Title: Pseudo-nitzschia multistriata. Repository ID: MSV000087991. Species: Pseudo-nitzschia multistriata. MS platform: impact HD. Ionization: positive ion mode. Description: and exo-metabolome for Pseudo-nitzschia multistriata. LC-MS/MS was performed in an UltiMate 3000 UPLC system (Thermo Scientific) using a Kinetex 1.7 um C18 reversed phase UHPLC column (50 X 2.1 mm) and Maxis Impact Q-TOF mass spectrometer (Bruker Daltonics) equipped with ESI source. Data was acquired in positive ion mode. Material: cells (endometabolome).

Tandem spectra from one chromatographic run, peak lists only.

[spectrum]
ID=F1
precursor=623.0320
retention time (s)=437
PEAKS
329.9452 0.036
331.9414 0.080
351.9459 0.062
352.9334 0.037
353.9430 0.049
393.9601 0.159
413.9672 0.107
415.9637 0.087
455.9808 0.113
457.9774 0.043
475.9878 0.172
477.9837 0.369
540.0032 0.825
541.0043 0.084
558.0135 0.272
623.0316 1.000

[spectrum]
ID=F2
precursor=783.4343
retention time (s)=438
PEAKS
118.0849 0.042
122.0585 0.978
123.0596 0.080
124.0499 0.772
125.0532 0.062
184.0450 0.066
270.9677 0.028
439.1995 0.035
495.2605 0.317
496.2665 0.070
551.3259 0.459
552.3317 0.118
555.2203 0.256
556.2178 0.085
557.4171 0.051
559.4333 0.084
607.3925 0.425
608.3975 0.117
663.4582 0.226
664.4561 0.091
781.4236 0.061
783.4343 1.000

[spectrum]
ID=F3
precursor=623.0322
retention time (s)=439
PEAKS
289.9247 0.060
291.9213 0.035
331.9405 0.065
351.9469 0.062
393.9607 0.153
413.9669 0.099
415.9630 0.109
455.9811 0.171
457.9742 0.049
475.9869 0.168
477.9845 0.341
540.0028 0.812
541.0084 0.100
558.0146 0.292
623.0314 1.000

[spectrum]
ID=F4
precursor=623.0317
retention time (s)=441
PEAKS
287.9311 0.042
289.9256 0.048
290.9098 0.040
291.9224 0.035
292.9046 0.035
331.9390 0.081
351.9474 0.078
353.9429 0.037
393.9605 0.178
413.9678 0.128
415.9635 0.106
455.9797 0.187
457.9787 0.052
475.9868 0.180
477.9834 0.347
478.9853 0.042
540.0028 0.840
541.0065 0.122
558.0139 0.294
559.0160 0.038
623.0321 1.000

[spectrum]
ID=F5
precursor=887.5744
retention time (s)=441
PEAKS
515.2463 0.011
517.2546 0.008
533.2505 0.023
534.2477 0.010
535.2441 0.011
547.2347 0.008
575.2598 0.019
576.2704 0.016
591.2570 0.018
592.2689 0.037
593.2733 0.052
594.2753 0.030
607.2535 0.014
608.2675 0.009
609.2709 0.030
610.2772 0.013
827.5541 0.024
828.5497 0.015
829.5671 0.009
869.5652 0.011
885.5576 0.022
887.5746 1.000

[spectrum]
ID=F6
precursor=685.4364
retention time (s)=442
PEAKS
97.0224 0.042
124.0491 0.072
137.0246 0.041
137.0613 0.067
152.0351 0.041
165.0580 0.039
167.0246 0.070
181.0906 0.049
197.0566 0.081
225.0872 0.048
295.1429 0.039
458.1963 0.041
497.2761 0.049
513.2565 0.081
514.2536 0.062
549.4845 0.065
569.3166 0.049
625.3806 0.053
682.6234 0.095
683.4374 0.149
683.6096 0.068
685.4399 1.000

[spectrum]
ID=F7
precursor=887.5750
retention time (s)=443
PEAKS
459.2132 0.008
515.2439 0.010
533.2549 0.016
534.2607 0.006
575.2637 0.020
576.2689 0.009
591.2614 0.010
592.2644 0.028
593.2737 0.035
594.2712 0.013
595.2779 0.007
607.2541 0.007
608.2576 0.010
609.2718 0.007
610.2733 0.007
827.5531 0.039
828.5568 0.022
855.5449 0.005
856.5573 0.005
885.5361 0.006
885.5783 0.006
887.5740 1.000

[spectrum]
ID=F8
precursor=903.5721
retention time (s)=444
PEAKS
262.2325 0.042
503.2354 0.057
531.2358 0.183
532.2426 0.051
559.2341 0.107
560.2461 0.046
563.2606 0.074
564.2683 0.037
591.2606 1.000
592.2607 0.426
593.2668 0.121
607.2634 0.061
623.2834 0.073
624.2839 0.050
625.2631 0.097
870.5764 0.163
871.5772 0.126
872.5777 0.030
883.5584 0.040
886.5629 0.036
901.5524 0.151
903.5723 0.077

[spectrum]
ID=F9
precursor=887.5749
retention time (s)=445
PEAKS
459.2084 0.007
515.2412 0.016
533.2449 0.008
547.2699 0.007
575.2628 0.023
576.2603 0.008
591.2578 0.006
592.2659 0.009
593.2457 0.033
594.2471 0.018
608.2686 0.008
609.2697 0.015
611.2453 0.013
612.2533 0.008
827.5533 0.035
828.5530 0.019
855.5433 0.010
869.5839 0.006
870.5685 0.006
871.5602 0.006
885.5601 0.006
887.5757 1.000

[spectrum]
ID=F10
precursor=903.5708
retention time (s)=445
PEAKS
531.2370 0.161
532.2385 0.101
559.2314 0.112
563.2644 0.086
564.2648 0.044
591.2591 1.000
592.2636 0.447
593.2670 0.170
594.2495 0.046
607.2545 0.078
622.2759 0.062
623.2853 0.254
624.2874 0.066
625.2617 0.129
626.2672 0.044
851.5280 0.046
870.5687 0.377
871.5740 0.210
872.5732 0.059
883.5419 0.070
901.5535 0.234
903.5726 0.100

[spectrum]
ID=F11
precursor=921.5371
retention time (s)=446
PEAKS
565.1998 0.031
583.2067 0.069
585.2079 0.032
593.1893 0.072
594.1876 0.024
625.2219 1.000
626.2236 0.373
627.2217 0.378
628.2280 0.100
639.2739 0.052
642.2253 0.098
643.2315 0.374
644.2302 0.136
645.2280 0.117
646.2436 0.044
903.5323 0.069
904.5280 0.062
905.5283 0.028
917.5746 0.022
918.5689 0.037
919.5556 0.025
921.5289 0.057

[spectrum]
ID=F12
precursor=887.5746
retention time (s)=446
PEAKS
533.2198 0.057
534.2249 0.015
547.2357 0.012
551.2231 0.017
561.2164 0.021
575.2629 0.016
576.2700 0.018
591.2668 0.015
593.2387 0.275
594.2411 0.095
595.2468 0.022
607.2551 0.047
608.2606 0.019
609.2672 0.034
610.2411 0.032
611.2539 0.089
612.2541 0.042
827.5493 0.044
828.5583 0.025
870.5685 0.013
885.5609 0.019
887.5758 1.000

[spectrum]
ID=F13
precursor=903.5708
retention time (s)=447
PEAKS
519.2410 0.055
520.2400 0.060
531.2380 0.210
532.2418 0.065
559.2292 0.096
563.2621 0.153
564.2720 0.064
591.2597 1.000
592.2620 0.376
593.2621 0.170
594.2692 0.054
607.2527 0.081
622.2794 0.104
623.2852 0.283
624.2869 0.133
625.2640 0.151
627.2394 0.058
870.5741 0.550
871.5724 0.262
872.5762 0.084
901.5719 0.277
903.5675 0.073

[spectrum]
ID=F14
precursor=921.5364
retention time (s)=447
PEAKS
565.2018 0.034
583.2089 0.031
593.1980 0.061
595.1998 0.030
625.2222 1.000
626.2258 0.375
627.2216 0.377
628.2230 0.102
629.2235 0.024
639.2742 0.027
640.2879 0.031
641.2227 0.021
642.2224 0.081
643.2305 0.367
644.2351 0.187
645.2302 0.140
646.2338 0.040
903.5307 0.079
904.5298 0.046
905.5232 0.034
918.5898 0.046
921.5329 0.048

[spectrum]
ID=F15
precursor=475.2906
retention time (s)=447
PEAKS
98.0259 0.052
115.0377 0.043
123.0439 0.044
124.0473 0.065
127.0390 0.043
137.0237 0.044
139.0431 0.076
147.0802 0.056
169.0569 0.067
251.0270 1.000
252.0303 0.179
307.0933 0.900
308.0952 0.232
325.1067 0.048
363.1618 0.828
364.1640 0.235
365.1682 0.047
419.2225 0.069
473.3102 0.050
473.3412 0.112

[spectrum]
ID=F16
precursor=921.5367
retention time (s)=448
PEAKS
565.1985 0.051
583.2141 0.031
585.2139 0.026
593.1915 0.062
594.1943 0.027
595.1891 0.036
625.2206 1.000
626.2245 0.436
627.2195 0.349
628.2219 0.146
639.2719 0.031
640.2865 0.028
642.2233 0.113
643.2315 0.406
644.2333 0.183
645.2302 0.134
646.2356 0.048
903.5220 0.093
904.5298 0.058
905.5341 0.053
918.5902 0.045
921.5345 0.070

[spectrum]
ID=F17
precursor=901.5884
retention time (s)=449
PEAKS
519.2333 0.036
520.2341 0.047
531.2359 0.120
532.2379 0.086
547.2316 0.034
559.2331 0.109
563.2635 0.192
564.2674 0.064
590.2440 0.035
591.2594 1.000
592.2624 0.400
593.2643 0.129
607.2485 0.081
622.2768 0.132
623.2849 0.459
624.2895 0.169
625.2766 0.099
869.5557 0.070
870.5717 0.417
871.5710 0.178
872.5718 0.042
901.5882 0.254

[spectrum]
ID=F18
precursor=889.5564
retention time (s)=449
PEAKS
533.2150 0.266
539.2369 0.446
540.2357 0.065
547.2276 0.060
551.2270 0.106
552.2250 0.122
591.2577 0.130
592.2773 0.060
593.2404 1.000
594.2402 0.329
595.2446 0.179
606.2520 0.059
607.2502 0.103
608.2537 0.162
609.2678 0.213
610.2364 0.089
611.2516 0.468
612.2565 0.179
615.2540 0.129
871.5789 0.059
886.5699 0.069
887.5763 0.858

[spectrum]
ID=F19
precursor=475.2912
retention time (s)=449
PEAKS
109.0609 0.078
122.0591 0.078
131.0319 0.065
147.0818 0.090
179.0364 0.046
251.0262 1.000
252.0314 0.109
269.0415 0.062
307.0945 0.841
308.0959 0.187
363.1599 0.717
364.1626 0.203
420.2329 0.048
472.3001 0.053
473.3426 0.279

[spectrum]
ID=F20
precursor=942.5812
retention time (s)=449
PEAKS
519.2354 0.114
520.2502 0.092
521.2491 0.043
531.2337 0.083
548.2831 0.072
576.2222 0.044
591.2645 0.157
592.2576 0.148
593.2741 0.049
607.2495 0.135
608.2633 0.221
609.2604 0.074
857.5227 0.078
858.5421 0.043
870.5707 1.000
871.5726 0.521
872.5754 0.234
885.5439 0.056
886.5670 0.237
887.5672 0.260
888.5690 0.049
902.5431 0.049

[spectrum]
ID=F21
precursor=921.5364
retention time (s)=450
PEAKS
565.1968 0.039
580.2653 0.021
583.2107 0.064
593.1920 0.070
594.1957 0.037
607.2503 0.032
625.2206 1.000
626.2255 0.382
627.2215 0.349
628.2208 0.098
639.2859 0.031
640.2853 0.029
642.2255 0.089
643.2305 0.377
644.2326 0.159
645.2328 0.108
646.2325 0.035
903.5231 0.066
904.5299 0.058
905.5269 0.044
918.5862 0.036
921.5391 0.067

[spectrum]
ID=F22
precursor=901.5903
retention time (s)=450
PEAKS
520.2524 0.037
531.2369 0.107
532.2381 0.050
559.2311 0.078
560.2349 0.035
563.2629 0.209
564.2679 0.071
590.2462 0.032
591.2589 1.000
592.2628 0.430
593.2651 0.131
595.2599 0.039
607.2589 0.047
622.2785 0.143
623.2850 0.529
624.2873 0.205
625.2844 0.072
869.5624 0.123
870.5695 0.265
871.5703 0.126
872.5806 0.040
901.5912 0.349

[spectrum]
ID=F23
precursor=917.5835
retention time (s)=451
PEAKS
565.1948 0.032
565.2416 0.030
579.2573 0.058
580.2624 0.021
583.2092 0.039
593.1930 0.070
606.2458 0.024
607.2551 0.054
608.2610 0.024
625.2214 1.000
626.2243 0.270
627.2173 0.063
639.2807 0.118
640.2864 0.056
641.2831 0.024
642.2264 0.082
643.2334 0.371
644.2383 0.120
645.2306 0.030
903.5279 0.078
904.5290 0.033
917.5848 0.130

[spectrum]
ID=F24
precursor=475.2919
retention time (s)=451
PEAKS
99.0016 0.082
107.0456 0.044
122.0627 0.066
123.0397 0.107
127.0419 0.039
139.0395 0.037
147.0819 0.036
153.0565 0.036
251.0265 0.935
252.0336 0.114
307.0939 1.000
308.1000 0.183
309.1006 0.049
362.1317 0.035
363.1590 0.567
364.1632 0.127
365.1698 0.039
419.2242 0.081
473.3369 0.129

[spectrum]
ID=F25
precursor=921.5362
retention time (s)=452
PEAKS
565.1985 0.042
583.2087 0.056
593.1930 0.079
594.1959 0.032
595.1967 0.027
625.2216 1.000
626.2247 0.379
627.2197 0.341
628.2227 0.105
639.2844 0.031
640.2842 0.029
642.2246 0.095
643.2318 0.375
644.2335 0.151
645.2307 0.131
646.2342 0.032
903.5264 0.078
904.5303 0.055
905.5237 0.043
906.5298 0.027
918.5919 0.044
921.5375 0.081

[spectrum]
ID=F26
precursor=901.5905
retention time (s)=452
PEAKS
531.2369 0.098
532.2436 0.036
559.2312 0.097
560.2308 0.022
563.2629 0.198
564.2653 0.082
590.2510 0.061
591.2585 1.000
592.2618 0.424
593.2651 0.102
607.2581 0.037
622.2767 0.138
623.2849 0.504
624.2919 0.165
625.2844 0.059
869.5660 0.131
870.5727 0.190
871.5731 0.085
872.5789 0.032
901.5890 0.326

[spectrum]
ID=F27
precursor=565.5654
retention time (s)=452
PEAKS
124.0483 0.021
281.2769 0.162
282.2620 1.000
283.2648 0.131
284.2664 0.036
299.2885 0.208
300.2927 0.043
309.3104 0.174
310.2951 0.896
311.2982 0.293
327.3235 0.179
328.3264 0.044
565.5602 0.041

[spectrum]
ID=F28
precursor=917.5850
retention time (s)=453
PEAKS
565.1981 0.048
579.2568 0.073
580.2632 0.038
583.2056 0.048
593.1929 0.073
607.2546 0.036
625.2209 1.000
626.2256 0.290
627.2220 0.085
639.2797 0.133
640.2830 0.058
641.2821 0.022
642.2232 0.109
643.2314 0.348
644.2358 0.079
645.2324 0.034
903.5302 0.097
904.5287 0.036
917.5804 0.139

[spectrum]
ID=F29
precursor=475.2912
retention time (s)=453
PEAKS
113.0193 0.046
115.0374 0.039
123.0423 0.055
124.0497 0.110
147.0838 0.057
163.0789 0.040
171.0653 0.029
197.0545 0.059
225.0923 0.035
251.0270 1.000
252.0302 0.072
307.0934 0.817
308.0958 0.176
363.1604 0.694
364.1619 0.215
365.1654 0.036
381.1819 0.034
419.2281 0.049
473.3334 0.079
475.2864 0.030

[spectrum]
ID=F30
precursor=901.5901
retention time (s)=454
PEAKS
515.2388 0.033
531.2350 0.146
532.2405 0.054
559.2276 0.107
560.2396 0.034
563.2654 0.194
564.2673 0.062
590.2491 0.032
591.2589 1.000
592.2607 0.407
593.2668 0.087
607.2559 0.083
608.2534 0.046
622.2773 0.149
623.2865 0.532
624.2889 0.184
625.2876 0.070
869.5643 0.158
870.5688 0.141
871.5781 0.064
872.5838 0.022
901.5875 0.354
